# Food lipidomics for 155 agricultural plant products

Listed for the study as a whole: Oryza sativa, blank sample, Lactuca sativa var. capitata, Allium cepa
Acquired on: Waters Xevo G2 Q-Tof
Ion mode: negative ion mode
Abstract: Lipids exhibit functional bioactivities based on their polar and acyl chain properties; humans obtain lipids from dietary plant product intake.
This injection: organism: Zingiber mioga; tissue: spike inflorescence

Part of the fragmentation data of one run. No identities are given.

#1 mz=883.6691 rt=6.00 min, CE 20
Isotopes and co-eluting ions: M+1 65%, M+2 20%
637.146 (44), 542.458 (27), 528.200 (100), 498.580 (27), 480.446 (55), 425.406 (37), 409.693 (36), 179.056 (76), 131.041 (61), 100.037 (33)

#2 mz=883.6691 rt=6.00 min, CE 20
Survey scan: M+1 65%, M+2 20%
575.116 (12), 481.437 (10), 425.395 (32), 279.224 (40), 265.836 (13), 206.234 (13), 187.862 (8), 179.058 (8), 143.034 (12), 113.025 (23), 102.015 (100), 100.935 (7)

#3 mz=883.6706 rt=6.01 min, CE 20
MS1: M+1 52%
883.665 (100), 647.490 (20), 630.487 (19), 608.303 (16), 480.433 (35), 379.396 (20), 337.303 (30), 265.206 (23), 230.239 (16), 202.003 (24)

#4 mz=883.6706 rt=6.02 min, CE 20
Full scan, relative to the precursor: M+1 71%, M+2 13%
847.196 (57), 814.672 (55), 770.467 (18), 425.398 (100), 355.088 (20), 196.010 (24), 178.845 (73), 170.207 (20), 114.102 (24), 102.900 (22), 100.858 (19)

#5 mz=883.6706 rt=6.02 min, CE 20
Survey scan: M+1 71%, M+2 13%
883.659 (96), 816.641 (53), 480.432 (84), 453.676 (26), 425.408 (100), 409.065 (24), 348.083 (33), 311.234 (37), 179.059 (79), 133.130 (83), 101.019 (36)

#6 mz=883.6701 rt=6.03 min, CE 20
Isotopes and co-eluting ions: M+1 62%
816.248 (100), 748.485 (30), 726.386 (28), 725.256 (27), 724.669 (59), 395.382 (45), 291.216 (25), 176.981 (38), 163.120 (54)

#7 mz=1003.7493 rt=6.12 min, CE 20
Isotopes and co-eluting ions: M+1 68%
1003.747 (100), 748.522 (10), 747.497 (10), 745.567 (1), 743.559 (3), 570.086 (3), 505.330 (1), 505.275 (2), 367.659 (1), 281.246 (1), 280.238 (1), 278.199 (4), 277.214 (2), 256.235 (9), 255.233 (25), 190.047 (2)

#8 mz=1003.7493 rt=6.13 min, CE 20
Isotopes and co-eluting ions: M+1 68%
1003.751 (100), 765.523 (7), 749.502 (3), 748.516 (3), 747.532 (2), 747.489 (5), 743.512 (4), 622.720 (2), 487.288 (3), 279.236 (3), 278.226 (3), 277.207 (4), 256.240 (5), 255.230 (50), 113.025 (3), 113.017 (5)

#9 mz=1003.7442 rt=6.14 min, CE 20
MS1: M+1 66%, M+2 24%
1003.747 (100), 765.520 (3), 747.520 (7), 487.304 (3), 277.219 (5), 277.202 (3), 256.228 (3), 255.233 (40)

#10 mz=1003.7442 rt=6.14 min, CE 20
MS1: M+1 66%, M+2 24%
1003.748 (100), 748.511 (6), 747.510 (9), 744.535 (3), 743.546 (2), 277.220 (11), 256.240 (6), 255.233 (49), 157.019 (3), 113.021 (3)

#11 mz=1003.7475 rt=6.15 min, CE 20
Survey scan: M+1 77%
1003.759 (100), 796.515 (4), 748.520 (12), 747.508 (9), 746.305 (3), 746.185 (2), 743.531 (2), 487.295 (4), 277.215 (7), 256.236 (8), 255.233 (43), 157.022 (6)

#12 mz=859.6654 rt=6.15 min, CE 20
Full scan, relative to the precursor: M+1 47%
859.669 (100), 814.628 (16), 256.242 (13), 255.239 (13), 226.214 (24)

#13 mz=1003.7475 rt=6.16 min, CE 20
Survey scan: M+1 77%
1003.747 (100), 765.532 (2), 748.515 (7), 747.495 (15), 743.534 (2), 487.284 (3), 278.223 (2), 277.221 (6), 256.237 (10), 255.230 (48)

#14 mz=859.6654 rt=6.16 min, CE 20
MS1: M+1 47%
859.674 (100)

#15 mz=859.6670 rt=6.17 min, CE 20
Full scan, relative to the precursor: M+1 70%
859.677 (100), 845.492 (18), 476.189 (32), 308.841 (15), 308.048 (25), 224.781 (64), 215.136 (21)

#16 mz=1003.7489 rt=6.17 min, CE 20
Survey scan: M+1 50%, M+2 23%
1003.748 (100), 986.275 (4), 935.875 (2), 766.525 (4), 765.785 (2), 765.508 (3), 748.497 (4), 747.500 (6), 744.537 (2), 277.217 (9), 256.236 (4), 255.232 (42), 157.015 (3)

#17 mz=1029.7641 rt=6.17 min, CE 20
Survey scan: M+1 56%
1029.769 (100), 774.521 (3), 773.525 (9), 767.529 (3), 280.254 (1), 280.233 (1), 279.234 (20), 256.231 (1), 255.234 (25), 213.830 (1), 139.006 (1), 113.025 (5)

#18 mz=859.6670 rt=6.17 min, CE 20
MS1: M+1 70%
489.138 (56), 400.309 (41), 279.229 (44), 255.230 (34), 178.834 (100)

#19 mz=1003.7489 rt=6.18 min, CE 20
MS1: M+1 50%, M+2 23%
1003.747 (100), 748.511 (6), 747.508 (10), 743.530 (3), 487.280 (3), 277.213 (5), 256.235 (6), 255.230 (39)

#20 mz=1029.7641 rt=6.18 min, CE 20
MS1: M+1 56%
1029.765 (100), 774.512 (3), 773.520 (6), 768.518 (2), 767.536 (2), 280.234 (4), 279.235 (21), 256.228 (2), 255.232 (26), 113.023 (1), 111.010 (1)

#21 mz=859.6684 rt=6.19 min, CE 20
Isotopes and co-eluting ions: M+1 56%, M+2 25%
859.659 (100), 814.689 (9), 800.628 (11), 578.365 (10), 498.913 (16), 366.723 (14), 311.291 (33), 298.215 (14), 256.233 (39), 162.992 (17)

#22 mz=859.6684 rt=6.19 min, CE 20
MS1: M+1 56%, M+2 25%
859.673 (100), 612.434 (10), 318.710 (15), 256.247 (10)

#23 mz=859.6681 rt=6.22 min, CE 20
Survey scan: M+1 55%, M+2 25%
859.672 (100), 743.622 (44), 565.398 (92), 371.834 (44), 369.305 (33), 301.021 (61), 250.014 (78)

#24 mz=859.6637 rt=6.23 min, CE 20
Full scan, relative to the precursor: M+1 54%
523.160 (25), 506.313 (28), 380.255 (100), 281.234 (51), 255.226 (57)

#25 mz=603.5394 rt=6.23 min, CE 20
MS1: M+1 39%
603.534 (100), 463.490 (3), 422.977 (4), 328.867 (3), 232.752 (3), 178.843 (3), 153.002 (6), 139.045 (3), 139.032 (3)

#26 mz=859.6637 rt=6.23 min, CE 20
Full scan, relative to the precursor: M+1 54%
423.024 (100), 172.504 (49)

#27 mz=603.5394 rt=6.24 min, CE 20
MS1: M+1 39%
603.532 (100), 367.360 (3), 190.179 (4), 189.857 (7)

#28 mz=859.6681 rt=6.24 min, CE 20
407.953 (75), 376.558 (83), 171.576 (100), 114.745 (92), 113.243 (92)

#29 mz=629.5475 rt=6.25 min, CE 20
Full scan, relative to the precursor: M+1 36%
629.548 (100), 627.624 (2), 489.500 (2), 461.457 (3), 342.207 (3), 325.108 (3), 139.043 (7), 139.029 (2)

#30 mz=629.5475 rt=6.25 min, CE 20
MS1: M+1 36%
629.549 (100), 489.523 (10)

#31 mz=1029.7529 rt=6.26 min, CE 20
1029.757 (100), 1013.259 (2), 774.510 (2), 773.513 (4), 768.520 (3), 767.508 (3), 751.553 (2), 749.493 (3), 281.256 (4), 280.259 (6), 280.238 (4), 279.822 (4), 279.234 (24), 256.238 (6), 255.259 (1), 255.234 (30), 254.814 (5), 157.017 (2)

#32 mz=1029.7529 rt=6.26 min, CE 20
1029.754 (100), 792.541 (6), 774.513 (3), 773.586 (5), 773.517 (8), 771.761 (2), 769.518 (2), 767.529 (3), 747.524 (2), 630.727 (10), 281.241 (4), 279.242 (7), 279.226 (8), 256.242 (6), 255.233 (16), 113.022 (5), 111.013 (5), 103.120 (2)

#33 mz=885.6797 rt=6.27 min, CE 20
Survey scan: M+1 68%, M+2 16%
871.252 (41), 647.475 (100), 362.435 (77), 279.232 (68), 219.789 (38), 217.027 (41), 178.841 (38), 130.849 (34), 109.121 (43), 104.924 (92)

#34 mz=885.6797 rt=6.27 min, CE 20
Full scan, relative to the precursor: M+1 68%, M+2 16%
756.638 (59), 626.176 (100), 281.239 (13), 279.232 (18), 222.868 (13), 135.952 (12), 106.942 (17)

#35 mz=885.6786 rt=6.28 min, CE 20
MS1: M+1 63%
859.256 (70), 177.107 (100), 131.065 (88)

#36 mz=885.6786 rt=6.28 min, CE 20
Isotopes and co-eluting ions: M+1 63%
885.670 (34), 842.645 (44), 828.651 (100), 282.250 (31), 255.233 (55), 119.036 (73)

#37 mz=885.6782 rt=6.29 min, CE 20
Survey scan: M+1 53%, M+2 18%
885.681 (100), 852.215 (29), 851.579 (35), 734.245 (46), 734.106 (39), 339.318 (84), 236.223 (28), 105.060 (35)

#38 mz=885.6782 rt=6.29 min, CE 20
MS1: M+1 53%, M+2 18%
842.700 (39), 281.251 (100), 121.868 (57), 119.033 (37), 103.032 (32)

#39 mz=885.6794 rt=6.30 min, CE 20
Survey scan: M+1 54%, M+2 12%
842.669 (34), 827.621 (11), 725.573 (11), 521.163 (26), 493.117 (16), 405.044 (19), 282.245 (100), 279.225 (40), 227.922 (22), 178.842 (10), 164.188 (10), 144.924 (15)

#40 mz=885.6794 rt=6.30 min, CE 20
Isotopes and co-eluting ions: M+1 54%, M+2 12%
760.662 (21), 664.318 (100), 649.587 (19), 293.845 (28), 164.856 (40), 111.067 (26)

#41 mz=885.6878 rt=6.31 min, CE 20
878.653 (32), 859.688 (39), 856.302 (50), 812.684 (36), 457.270 (39), 368.185 (32), 309.214 (62), 296.270 (95), 279.223 (37), 257.798 (52), 239.023 (32), 160.802 (75), 129.867 (36), 102.931 (100)

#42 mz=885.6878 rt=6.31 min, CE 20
885.699 (75), 870.680 (25), 782.563 (100), 334.302 (76), 258.883 (24), 125.132 (31)

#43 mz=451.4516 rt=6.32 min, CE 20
451.457 (100), 445.661 (5), 425.064 (4), 413.418 (5), 304.305 (2), 170.798 (3), 139.827 (2), 128.830 (3)

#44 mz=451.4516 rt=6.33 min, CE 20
451.457 (100), 198.941 (8), 195.077 (4), 153.087 (6)

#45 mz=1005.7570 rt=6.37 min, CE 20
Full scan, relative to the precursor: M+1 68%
1005.762 (100), 750.526 (3), 749.507 (3), 505.312 (2), 488.313 (2), 487.279 (2), 279.237 (10), 256.234 (4), 255.230 (45)

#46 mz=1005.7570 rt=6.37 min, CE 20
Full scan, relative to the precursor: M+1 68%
1005.757 (100), 768.557 (4), 750.525 (4), 749.529 (10), 279.229 (8), 256.236 (9), 255.233 (45)

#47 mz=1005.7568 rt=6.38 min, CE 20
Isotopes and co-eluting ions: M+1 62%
1005.759 (100), 751.522 (6), 750.519 (5), 750.464 (2), 749.516 (7), 743.514 (3), 487.301 (2), 307.217 (5), 279.234 (9), 256.243 (8), 255.233 (39), 157.011 (2)

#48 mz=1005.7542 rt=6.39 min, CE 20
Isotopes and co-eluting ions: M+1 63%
1005.754 (100), 767.513 (2), 750.523 (5), 749.508 (7), 743.526 (5), 280.231 (3), 279.233 (8), 256.229 (12), 255.232 (48), 250.833 (2)

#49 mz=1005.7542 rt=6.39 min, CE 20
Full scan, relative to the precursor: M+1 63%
1005.759 (100), 767.527 (3), 750.517 (4), 749.509 (10), 743.540 (3), 487.280 (2), 279.318 (4), 279.234 (8), 256.237 (10), 255.234 (43)

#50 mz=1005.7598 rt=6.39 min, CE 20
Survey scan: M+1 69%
1005.761 (100), 750.519 (6), 749.519 (13), 743.526 (5), 280.238 (2), 279.231 (10), 256.237 (7), 255.231 (38)

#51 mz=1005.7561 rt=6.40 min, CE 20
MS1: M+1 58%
1005.760 (100), 767.525 (2), 750.532 (2), 749.572 (3), 749.517 (7), 743.541 (2), 279.236 (7), 256.236 (5), 255.233 (43)

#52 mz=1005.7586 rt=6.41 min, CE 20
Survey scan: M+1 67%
1005.758 (100), 767.526 (3), 750.523 (5), 749.515 (12), 743.524 (3), 487.304 (4), 279.234 (7), 256.232 (8), 255.233 (34), 113.025 (2)

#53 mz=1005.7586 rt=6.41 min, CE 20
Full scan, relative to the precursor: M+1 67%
1005.758 (100), 751.535 (2), 750.510 (3), 749.509 (11), 487.287 (4), 279.233 (7), 256.238 (6), 255.231 (40), 157.011 (2), 113.023 (2)

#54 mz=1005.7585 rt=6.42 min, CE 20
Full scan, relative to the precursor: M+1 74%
1005.757 (100), 767.552 (3), 750.524 (3), 749.517 (8), 743.518 (2), 487.286 (3), 280.238 (2), 279.231 (7), 256.233 (4), 255.233 (37), 250.828 (2)

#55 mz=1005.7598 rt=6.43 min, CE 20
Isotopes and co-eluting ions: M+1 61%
1005.757 (100), 768.527 (4), 767.510 (3), 750.514 (4), 749.515 (13), 280.233 (3), 279.232 (9), 256.238 (7), 255.231 (49), 157.016 (3), 113.023 (2)

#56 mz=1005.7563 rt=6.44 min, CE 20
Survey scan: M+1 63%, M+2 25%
1005.754 (100), 768.518 (2), 750.513 (5), 749.526 (9), 743.519 (2), 578.656 (2), 279.231 (12), 256.232 (6), 255.232 (47), 139.004 (2)

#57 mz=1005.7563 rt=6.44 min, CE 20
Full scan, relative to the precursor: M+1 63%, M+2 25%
1005.758 (100), 750.540 (4), 750.498 (2), 749.511 (11), 743.538 (2), 279.235 (6), 256.229 (5), 255.233 (33), 157.019 (2), 113.029 (1), 113.020 (2)

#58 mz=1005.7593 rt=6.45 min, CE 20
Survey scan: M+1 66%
1005.765 (100), 750.528 (3), 749.512 (11), 279.230 (6), 256.251 (6), 256.234 (4), 255.233 (46)

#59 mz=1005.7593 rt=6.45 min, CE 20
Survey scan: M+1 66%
1005.757 (100), 767.537 (2), 751.518 (2), 750.557 (2), 750.512 (4), 749.515 (13), 743.537 (2), 280.242 (3), 279.234 (11), 256.238 (7), 255.232 (44)

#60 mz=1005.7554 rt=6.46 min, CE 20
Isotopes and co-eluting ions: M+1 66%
1005.760 (100), 780.909 (1), 767.514 (3), 750.523 (5), 749.508 (11), 357.249 (1), 280.242 (2), 279.232 (11), 269.331 (2), 256.244 (4), 255.232 (34), 113.021 (2)

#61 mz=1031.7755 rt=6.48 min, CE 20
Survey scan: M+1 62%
1031.767 (100), 928.509 (3), 776.547 (2), 775.531 (10), 770.535 (2), 511.295 (1), 281.245 (7), 279.233 (8), 258.014 (1), 256.253 (1), 256.237 (3), 255.248 (7), 255.231 (16), 255.218 (6), 231.051 (3), 157.017 (2), 157.007 (2), 113.025 (1)

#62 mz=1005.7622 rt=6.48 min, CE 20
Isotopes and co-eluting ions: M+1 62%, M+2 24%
1005.754 (100), 770.483 (2), 767.560 (1), 750.494 (6), 749.514 (11), 707.137 (1), 280.236 (3), 279.235 (6), 256.246 (2), 256.230 (5), 255.235 (30), 255.197 (2), 157.017 (3), 113.027 (2), 109.878 (4), 103.003 (2)

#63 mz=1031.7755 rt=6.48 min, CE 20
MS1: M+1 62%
1031.768 (100), 1029.787 (2), 793.544 (2), 777.553 (2), 776.546 (2), 775.536 (11), 513.304 (1), 487.290 (1), 283.262 (1), 282.253 (1), 281.248 (11), 279.236 (10), 262.227 (1), 256.238 (4), 255.233 (15), 157.008 (2), 139.007 (2), 113.025 (2)

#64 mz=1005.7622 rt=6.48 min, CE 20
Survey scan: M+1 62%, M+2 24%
1005.763 (100), 749.513 (12), 743.532 (1), 281.251 (2), 279.234 (4), 256.234 (2), 255.231 (31), 163.839 (2)

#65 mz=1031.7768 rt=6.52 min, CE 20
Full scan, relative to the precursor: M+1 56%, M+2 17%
1031.767 (100), 841.408 (2), 777.527 (4), 776.546 (5), 775.541 (5), 770.567 (2), 769.563 (3), 751.534 (2), 653.616 (2), 621.829 (4), 487.301 (2), 308.263 (2), 282.265 (2), 281.251 (21), 280.258 (3), 279.234 (6), 256.239 (4), 255.235 (18)

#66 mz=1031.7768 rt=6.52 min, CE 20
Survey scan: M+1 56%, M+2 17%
1031.769 (100), 794.508 (3), 776.552 (4), 775.540 (3), 749.514 (1), 297.346 (1), 281.253 (7), 280.249 (1), 279.236 (9), 279.216 (5), 256.223 (1), 255.234 (26), 234.279 (1), 231.061 (4), 205.072 (1), 115.930 (1), 113.028 (3)

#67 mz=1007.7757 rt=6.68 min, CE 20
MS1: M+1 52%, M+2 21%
1007.778 (100), 769.560 (2), 753.532 (1), 752.545 (3), 751.522 (7), 744.603 (1), 743.541 (2), 281.249 (9), 279.234 (1), 269.244 (3), 257.227 (1), 256.242 (4), 255.235 (31), 113.026 (2)

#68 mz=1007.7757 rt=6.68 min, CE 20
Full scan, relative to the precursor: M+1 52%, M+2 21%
1007.778 (100), 1005.782 (7), 752.549 (3), 751.568 (3), 751.529 (6), 743.524 (2), 281.263 (4), 281.239 (2), 256.225 (2), 255.817 (2), 255.232 (29), 157.020 (2)

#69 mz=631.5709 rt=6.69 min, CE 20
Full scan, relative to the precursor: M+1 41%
631.577 (100), 505.827 (8), 491.528 (3), 368.218 (25), 156.204 (3)

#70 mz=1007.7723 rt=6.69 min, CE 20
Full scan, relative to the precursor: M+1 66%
1007.778 (100), 1005.812 (3), 752.535 (4), 751.528 (10), 743.503 (4), 281.252 (12), 257.243 (4), 256.233 (5), 255.234 (39), 160.039 (3), 131.012 (2)

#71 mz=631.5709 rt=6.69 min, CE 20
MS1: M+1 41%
631.568 (100), 590.501 (2), 589.562 (4), 491.528 (2), 491.433 (9), 173.833 (2), 139.163 (2), 139.037 (11)

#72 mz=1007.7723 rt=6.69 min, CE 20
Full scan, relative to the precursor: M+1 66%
1007.779 (100), 751.528 (8), 735.416 (2), 487.273 (1), 319.888 (3), 281.254 (3), 279.221 (1), 257.235 (2), 256.255 (2), 256.239 (3), 256.223 (2), 255.231 (32), 113.026 (4)

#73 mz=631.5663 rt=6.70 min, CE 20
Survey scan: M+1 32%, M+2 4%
631.562 (100), 557.989 (4), 491.503 (11), 378.815 (2), 263.071 (2), 239.191 (9), 213.169 (2), 136.885 (2)

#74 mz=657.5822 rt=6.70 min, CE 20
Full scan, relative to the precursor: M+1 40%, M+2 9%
657.577 (100), 518.541 (12), 518.214 (1), 239.222 (2), 214.996 (2), 153.893 (2), 139.042 (4), 121.058 (2)
